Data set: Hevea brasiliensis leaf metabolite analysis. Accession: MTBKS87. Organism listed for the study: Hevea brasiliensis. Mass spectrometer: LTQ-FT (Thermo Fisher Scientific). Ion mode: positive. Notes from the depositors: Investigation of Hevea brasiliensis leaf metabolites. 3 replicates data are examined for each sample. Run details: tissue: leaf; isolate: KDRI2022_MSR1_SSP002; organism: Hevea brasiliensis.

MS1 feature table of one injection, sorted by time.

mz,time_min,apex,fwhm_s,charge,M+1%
378.026,6.88,1.6e4,55,-,-
605.124,6.88,1.6e4,9,1,18
379.038,6.88,1.3e4,9,-,-
584.204,6.88,1.2e4,8,-,-
311.995,6.88,1.1e4,14,-,-
415.092,6.88,9.7e3,6,-,-
527.119,6.88,8.7e3,6,-,-
589.149,6.88,7.8e3,9,-,-
335.095,6.88,7.2e3,12,-,-
591.145,6.88,6.3e3,6,-,-
303.066,6.88,5.9e3,6,-,-
693.243,6.88,5.5e3,8,-,-
351.118,6.88,5.2e3,8,-,-
612.209,6.88,4.5e3,14,-,-
346.163,6.88,3.7e3,6,-,-
493.078,6.91,2.3e4,8,-,-
356.061,6.91,1.8e4,5,-,-
242.087,6.91,1.4e4,9,-,-
468.087,6.91,1.2e4,6,-,-
575.180,6.91,9.7e3,6,-,-
247.038,6.91,9.4e3,11,-,-
469.354,6.91,9.3e3,17,-,-
811.920,6.91,9.1e3,53,-,-
349.070,6.91,9.0e3,5,-,-
247.041,6.91,8.0e3,11,-,-
471.080,6.91,7.5e3,6,-,-
487.045,6.91,7.0e3,9,-,-
610.212,6.91,5.2e3,18,-,-
815.199,6.91,4.9e3,6,-,-
405.458,6.91,3.9e3,12,-,-
242.083,6.91,3.9e3,8,-,-
522.203,6.93,1.1e4,12,-,-
527.159,6.96,2.5e4,8,-,-
247.043,6.96,2.5e4,8,-,-
233.063,6.96,1.1e4,8,-,-
233.059,6.96,4.9e3,6,-,-
233.062,6.96,4.3e3,8,-,-
746.315,6.96,4.0e3,9,1,70
311.001,6.98,4.3e3,29,-,-
235.177,7.01,2.5e4,6,-,-
